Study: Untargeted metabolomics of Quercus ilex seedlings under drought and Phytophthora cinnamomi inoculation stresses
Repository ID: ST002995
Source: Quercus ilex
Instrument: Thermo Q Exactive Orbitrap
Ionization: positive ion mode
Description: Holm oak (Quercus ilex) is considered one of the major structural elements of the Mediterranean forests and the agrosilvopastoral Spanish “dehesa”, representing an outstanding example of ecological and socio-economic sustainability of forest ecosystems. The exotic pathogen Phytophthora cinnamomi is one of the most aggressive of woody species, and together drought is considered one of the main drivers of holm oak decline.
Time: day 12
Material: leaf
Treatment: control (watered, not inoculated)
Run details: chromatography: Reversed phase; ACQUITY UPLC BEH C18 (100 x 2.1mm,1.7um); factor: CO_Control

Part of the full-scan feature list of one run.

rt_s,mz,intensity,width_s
28,258.1443,4.3e6,2
28,141.0655,4.2e6,3
28,221.0415,3.9e6,1
28,140.0679,3.8e6,1
28,224.1124,3.8e6,4
28,293.0838,3.7e6,1
28,529.1738,3.6e6,1
28,337.1710,3.1e6,2
28,152.0914,2.1e6,2
28,511.1624,2.0e6,2
28,266.1229,1.1e7,2
28,439.1414,1.1e7,1
28,181.0702,1.1e7,3
28,134.0445,1.1e7,3
28,527.1570,7.1e6,2
28,254.1229,6.4e6,2
28,691.2257,5.3e6,1
28,261.0575,4.9e6,2
28,455.1150,4.4e6,1
28,86.0598,3.7e6,2
28,343.1229,3.7e6,2
28,707.2212,3.6e6,1
28,125.0595,3.6e6,4
28,213.0964,3.2e6,4
28,543.1311,3.2e6,1
28,225.0153,2.9e6,2
28,345.1384,2.7e6,2
28,250.1644,2.4e6,1
28,118.0608,2.2e6,1
28,476.1604,2.1e6,1
28,289.1024,2.0e6,2
28,277.0326,1.7e6,3
28,416.1752,1.6e6,2
29,143.0812,1.3e7,2
29,309.1286,1.3e7,2
29,252.1073,1.2e7,2
29,84.0441,1.0e7,2
29,73.0282,8.2e6,3
29,271.0807,8.1e6,2
29,81.0333,7.5e6,3
29,183.0860,7.1e6,2
29,291.1064,6.6e6,2
29,353.0837,5.7e6,1
29,295.1132,4.7e6,2
29,490.1753,4.6e6,2
29,275.1232,4.1e6,2
29,273.0964,4.1e6,2
29,91.0387,3.6e6,3
29,344.1544,3.4e6,2
29,221.1127,3.1e6,2
29,247.0808,3.1e6,2
29,223.0808,2.9e6,2
29,304.1499,2.7e6,1
29,489.1807,2.7e6,2
29,74.0598,2.5e6,3
29,474.1807,2.4e6,2
29,487.1646,2.3e6,1
29,159.0760,2.1e6,2
29,462.1806,2.0e6,1
29,441.0995,2.0e6,1
29,185.0444,1.7e6,4
29,448.1651,1.6e6,2
29,195.0860,1.5e6,3
29,307.0999,1.3e7,1
29,289.0913,1.2e7,2
29,277.0890,1.0e7,1
29,307.0420,9.4e6,2
29,132.0764,9.3e6,1
29,234.0967,9.1e6,2
29,360.1493,9.1e6,2
29,153.0754,8.5e6,2
29,305.1338,8.4e6,1
29,202.0706,7.1e6,2
29,149.0441,7.0e6,4
29,342.1388,6.7e6,2
29,182.0478,6.3e6,1
29,105.0544,6.2e6,2
29,250.0916,6.1e6,2
29,264.1073,5.9e6,1
29,268.1022,4.7e6,3
29,292.1021,4.5e6,1
29,257.1126,4.4e6,2
29,128.0703,4.1e6,5
29,225.1076,4.0e6,2
29,123.0649,4.0e6,2
29,141.0543,4.0e6,5
29,347.0943,3.9e6,1
29,178.0706,3.7e6,3
29,335.0942,3.6e6,2
29,432.1703,3.6e6,2
29,179.0546,3.6e6,4
29,223.0596,3.5e6,2
29,259.0808,3.2e6,2
29,208.0812,2.9e6,2
29,205.0815,2.9e6,3
29,70.0367,2.6e6,3
29,273.0636,2.5e6,2
29,169.0491,2.3e6,2
29,194.1020,2.3e6,3
29,235.0919,2.1e6,2
29,309.1178,2.0e6,3
29,328.1054,1.8e6,3
29,255.1069,1.8e6,2
29,167.0335,1.7e6,4
29,423.0890,1.6e6,2
29,258.1090,1.6e6,3
29,296.0973,1.5e6,2
29,184.0713,1.4e6,3
29,113.0706,1.1e7,1
29,191.1022,1.0e7,2
29,264.0709,8.3e6,2
29,93.0544,6.7e6,2
29,159.0285,6.4e6,2
29,141.0179,6.3e6,3
29,144.0652,4.2e6,3
29,272.0874,4.1e6,2
29,255.0969,3.8e6,1
29,296.1335,3.4e6,2
29,377.1045,3.3e6,1
29,280.1023,2.9e6,2
29,272.1123,2.3e6,2
29,269.0863,2.2e6,1
29,190.0706,2.1e6,4
29,123.0550,2.1e6,2
29,110.0598,2.0e6,2
29,236.1124,1.9e6,2
29,295.1021,1.9e6,2
29,216.0861,1.6e6,3
29,88.0391,1.5e6,3
29,319.1004,1.4e6,2
30,229.0815,1.0e7,2
30,357.1384,9.9e6,2
30,385.1333,9.0e6,2
30,131.1176,7.0e6,2
30,113.0230,6.6e6,5
30,186.0757,6.4e6,3
30,70.0649,6.3e6,2
30,194.1384,5.8e6,2
30,199.0708,5.6e6,2
30,205.1179,5.3e6,2
30,161.0917,5.1e6,2
30,174.0393,4.6e6,3
30,253.1025,4.5e6,3
30,355.1230,3.2e6,2
30,312.1292,3.0e6,3
30,114.0911,3.0e6,2
30,308.1336,2.9e6,2
30,161.0441,2.8e6,6
30,257.0686,2.5e6,3
30,90.0911,2.4e6,1
30,75.0439,2.4e6,3
30,287.1233,2.1e6,2
30,269.0689,2.0e6,2
30,168.0652,1.9e6,3
30,210.0392,1.6e6,2
30,372.1495,1.5e6,4
30,483.0763,1.4e6,3
30,152.0703,1.3e7,2
30,321.1151,1.2e7,9
30,112.0472,1.2e7,4
30,306.0928,1.0e7,2
30,177.0390,8.6e6,2
30,167.0910,8.2e6,3
30,199.0633,6.9e6,2
30,146.0445,6.8e6,2
30,259.1284,6.7e6,2
30,218.1019,6.7e6,2
30,137.0587,6.7e6,2
30,300.1549,6.6e6,2
30,103.0387,6.5e6,6
30,202.1070,5.8e6,2
30,194.1173,5.8e6,2
30,244.0924,5.3e6,2
30,220.1176,5.1e6,3
30,150.0771,5.0e6,2
30,93.0333,4.6e6,3
30,287.0793,4.5e6,2
30,299.1332,4.3e6,2
30,74.0962,4.2e6,1
30,176.1277,4.2e6,2
30,232.1175,4.1e6,2
30,174.1121,4.0e6,2
30,291.1294,4.0e6,2
30,178.1070,3.9e6,2
30,198.0757,3.7e6,2
30,278.1229,3.7e6,3
30,176.1025,3.7e6,3
30,314.0911,3.5e6,2
30,215.1387,3.4e6,2
30,270.1079,3.4e6,2
30,71.0489,3.3e6,4
30,189.0502,3.3e6,2
30,149.0376,3.3e6,2
30,396.1493,3.3e6,2
30,345.1207,3.2e6,2
30,162.1121,2.9e6,3
30,248.1124,2.8e6,2
30,242.1017,2.7e6,2
30,465.0655,2.7e6,2
30,217.1290,2.6e6,2
30,349.1711,2.6e6,2
30,285.0634,2.3e6,3
30,158.1172,2.3e6,2
30,328.1236,2.3e6,2
30,187.1073,2.2e6,2
30,303.0130,2.2e6,3
30,388.1806,2.2e6,2
30,446.1860,2.0e6,2
30,125.0707,2.0e6,2
30,154.0496,1.9e6,3
30,219.1335,1.8e6,5
30,414.1961,1.7e6,1
30,368.1545,1.7e6,4
30,182.0807,1.7e6,2
30,883.2064,1.7e6,2
30,326.1438,1.6e6,2
30,227.0909,1.6e6,2
30,172.0965,1.6e6,2
30,217.1178,1.6e6,2
30,155.0811,1.5e6,1
30,227.1021,1.4e6,3
30,123.0438,1.4e6,4
30,156.0652,5.1e6,3
30,867.2117,4.7e6,3
30,181.0525,3.4e6,3
30,190.1070,3.4e6,3
30,197.0475,3.3e6,2
30,192.0499,3.3e6,3
30,300.1286,2.8e6,8
30,154.0859,2.6e6,2
30,265.0913,2.4e6,4
30,107.0701,2.4e6,10
30,238.0916,2.3e6,6
30,227.0580,2.2e6,2
30,109.0314,2.1e6,3
30,359.1000,2.1e6,2
30,167.0370,1.9e6,2
30,219.0970,1.9e6,4
30,161.0805,1.6e6,4
30,155.0336,1.5e6,8
30,151.0962,1.5e6,3
30,189.1231,1.4e6,4
30,935.0770,1.4e6,2
30,230.1131,1.4e6,3
30,162.0757,8.1e6,4
30,133.0493,6.2e6,9
30,497.0916,3.8e6,3
30,153.0577,3.3e6,3
30,158.1536,2.6e6,2
30,335.0391,1.8e6,3
30,275.0883,1.8e6,3
30,115.0751,1.7e6,4
31,173.0554,1.3e7,3
31,188.0914,1.0e7,4
31,143.0700,5.3e6,5
31,241.0736,5.3e6,3
31,143.0336,4.1e6,11
31,289.0686,4.0e6,3
31,226.1280,3.8e6,3
31,153.0543,3.2e6,3
31,263.0880,2.9e6,3
31,307.0803,2.4e6,4
31,293.0980,2.4e6,4
31,344.1910,2.2e6,7
31,211.0634,2.0e6,4
31,119.0336,1.7e6,5
31,280.1387,1.1e7,3
31,238.1280,7.7e6,4
31,172.0601,4.1e6,3
31,125.0231,3.2e6,8
31,131.0101,3.1e6,3
31,262.1280,2.8e6,3
31,179.0910,1.4e6,3
31,300.1438,6.7e6,2
31,310.1491,5.5e6,3
31,160.0601,3.5e6,4
31,298.1492,3.1e6,2
31,206.0655,2.7e6,3
31,228.1073,2.6e6,3
31,79.0210,2.4e6,4
31,256.1386,2.1e6,5
31,123.0472,2.0e6,3
31,649.2176,2.0e6,3
31,416.2120,1.5e6,2
31,426.0447,1.5e6,4
31,236.0761,1.4e6,6
32,72.0806,7.3e6,3
32,113.0343,5.6e6,2
32,158.0809,4.9e6,3
32,274.0917,3.4e6,3
32,328.1596,2.5e6,4
32,245.0763,1.9e6,2
32,89.0595,7.8e6,8
32,177.0058,4.0e6,3
32,292.0505,2.3e6,4
32,240.1226,1.9e6,2
32,286.1492,1.6e6,4
32,322.1190,1.5e6,8
32,305.0841,3.8e6,7
32,275.0736,2.6e6,3
33,189.0725,2.9e6,3
33,291.9871,1.6e6,4
34,159.0624,8.1e6,3
34,340.1233,5.1e6,5
34,345.0788,4.6e6,5
34,173.0414,2.3e6,5
35,157.0104,9.6e6,3
36,124.0391,6.5e6,7
36,316.1597,3.3e6,9
36,303.0131,1.4e6,8
38,102.1276,3.4e6,4
39,185.0413,1.7e6,8
39,229.1544,7.9e6,4
39,143.0677,4.7e6,9
39,123.0551,2.6e6,8
40,103.0752,2.3e6,11
41,500.1028,1.8e6,9
41,85.0646,5.1e6,11
41,139.0388,5.9e6,27
41,150.0773,1.6e6,4
42,129.0180,1.1e7,11
42,175.0234,5.4e6,11
42,193.0341,3.7e6,7
42,111.0075,2.8e6,11
42,241.1543,2.5e6,12
42,157.0130,2.5e6,7
42,139.0024,6.7e6,7
42,147.0286,6.2e6,11
42,171.0286,1.4e6,21
42,291.0108,1.4e6,7
42,437.9722,1.4e6,5
43,210.0606,1.1e7,12
43,152.0704,3.4e6,6
43,291.9509,3.4e6,7
45,130.0497,1.0e7,11
48,261.0941,1.8e6,19
48,411.1468,1.8e6,5
49,195.0861,3.8e6,12
49,240.1438,5.9e6,12
49,177.0755,4.5e6,12
49,332.1700,3.8e6,6
49,212.1126,1.6e6,12
49,376.1597,1.5e6,5
49,123.0438,3.0e6,13
49,344.1336,1.8e6,12
50,165.0544,8.3e6,12
50,136.0756,6.7e6,12
50,119.0490,1.4e6,12
51,147.0438,1.7e6,13
51,101.0232,4.0e6,7
52,207.0861,3.2e6,12
52,229.0680,3.0e6,8
52,103.0541,1.9e6,8
52,237.0730,1.8e6,10
52,153.0544,1.8e6,13
52,300.1439,3.5e6,10
53,231.0836,7.8e6,11
53,226.1282,3.1e6,12
53,261.0367,2.0e6,13
53,240.1227,1.5e6,8
54,169.0466,1.8e6,6
56,186.0758,1.6e6,8
56,143.0337,3.6e6,10
58,268.1037,3.2e6,8
58,319.0996,2.0e6,12
59,129.0181,2.1e6,7
59,171.0260,2.0e6,8
59,151.0388,1.7e6,10
60,163.0080,3.7e6,5
60,237.0866,1.8e6,8
61,161.0110,1.1e7,5
61,320.1337,1.4e6,10
61,202.0708,2.4e6,11
61,649.2179,1.5e6,6
62,342.1156,2.4e6,9
62,141.9584,1.5e6,198
62,86.0963,6.3e6,11
63,284.0987,4.6e6,7
63,152.0565,2.5e6,6
64,302.0868,4.8e6,7
64,73.0646,2.5e6,126
64,102.9701,1.9e6,30
64,212.0915,1.8e6,6
65,237.0730,2.7e6,11
65,179.0700,4.9e6,12
65,137.0595,3.5e6,12
66,157.0494,3.0e6,74
67,129.0544,1.0e7,16
68,184.0602,4.3e6,11
68,294.1544,3.7e6,12
68,102.9701,2.0e6,4
70,345.0812,2.3e6,8
71,188.0916,1.3e7,11
71,170.0809,3.9e6,11
71,210.0733,1.4e6,11
71,102.9701,1.9e6,2
72,192.1227,1.4e6,10
73,102.9700,2.0e6,1
73,220.0813,2.5e6,11
73,935.0776,1.6e6,6
